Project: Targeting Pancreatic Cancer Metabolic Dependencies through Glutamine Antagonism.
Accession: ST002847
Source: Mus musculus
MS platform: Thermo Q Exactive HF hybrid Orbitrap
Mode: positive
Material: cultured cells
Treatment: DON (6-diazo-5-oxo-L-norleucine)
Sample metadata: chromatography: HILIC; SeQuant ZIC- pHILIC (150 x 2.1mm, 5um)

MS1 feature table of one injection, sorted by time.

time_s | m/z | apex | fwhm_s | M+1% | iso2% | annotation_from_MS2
558 | 116.368 | 2.6e5 | 14 | - | - |
558 | 121.891 | 2.6e5 | 5 | - | - |
560 | 130.132 | 6.0e5 | 6 | - | - |
561 | 121.886 | 3.0e5 | 5 | - | - |
561 | 77.996 | 2.8e5 | 6 | - | - |
562 | 130.132 | 8.0e5 | 5 | - | - |
563 | 130.187 | 6.3e5 | 5 | - | - |
563 | 72.081 | 2.7e5 | 21 | - | - |
563 | 121.910 | 2.6e5 | 5 | - | - |
563 | 78.019 | 2.5e5 | 7 | - | - |
567 | 130.132 | 8.2e5 | 7 | - | - |
570 | 121.890 | 2.5e5 | 12 | - | - |
571 | 130.159 | 2.1e8 | 35 | 10 | - |
573 | 130.132 | 8.8e5 | 12 | 10 | - |
573 | 156.074 | 4.3e5 | 16 | - | - |
574 | 182.081 | 1.7e7 | 16 | 8 | - | C9H12NO3+
574 | 192.108 | 1.3e7 | 16 | - | - |
574 | 136.076 | 6.2e6 | 16 | 5 | - | C8H10NO+
574 | 165.054 | 5.0e6 | 14 | 5 | - |
574 | 145.099 | 3.9e6 | 16 | - | - |
574 | 174.085 | 3.3e6 | 16 | - | - |
574 | 123.044 | 2.3e6 | 14 | 4 | - |
574 | 119.049 | 1.2e6 | 13 | 7 | - |
574 | 147.044 | 9.2e5 | 14 | 9 | - |
574 | 91.055 | 7.8e5 | 14 | 6 | - |
575 | 131.156 | 5.4e5 | 28 | - | - |
575 | 191.105 | 5.2e5 | 14 | - | - |
575 | 95.050 | 3.0e5 | 17 | - | - |
575 | 98.078 | 2.9e5 | 16 | - | - |
577 | 127.076 | 6.7e5 | 16 | - | - |
577 | 134.081 | 3.5e5 | 13 | - | - |
578 | 130.186 | 7.2e5 | 9 | - | - |
578 | 146.081 | 3.7e5 | 13 | - | - |
581 | 130.133 | 5.7e5 | 6 | 10 | - |
581 | 130.187 | 5.5e5 | 10 | 10 | - |
583 | 162.112 | 7.6e6 | 14 | 4 | - |
584 | 247.128 | 4.4e5 | 13 | - | - |
585 | 146.117 | 5.2e6 | 13 | 4 | - |
585 | 130.132 | 5.5e5 | 8 | - | - |
589 | 250.051 | 2.0e6 | 57 | 4 | - |
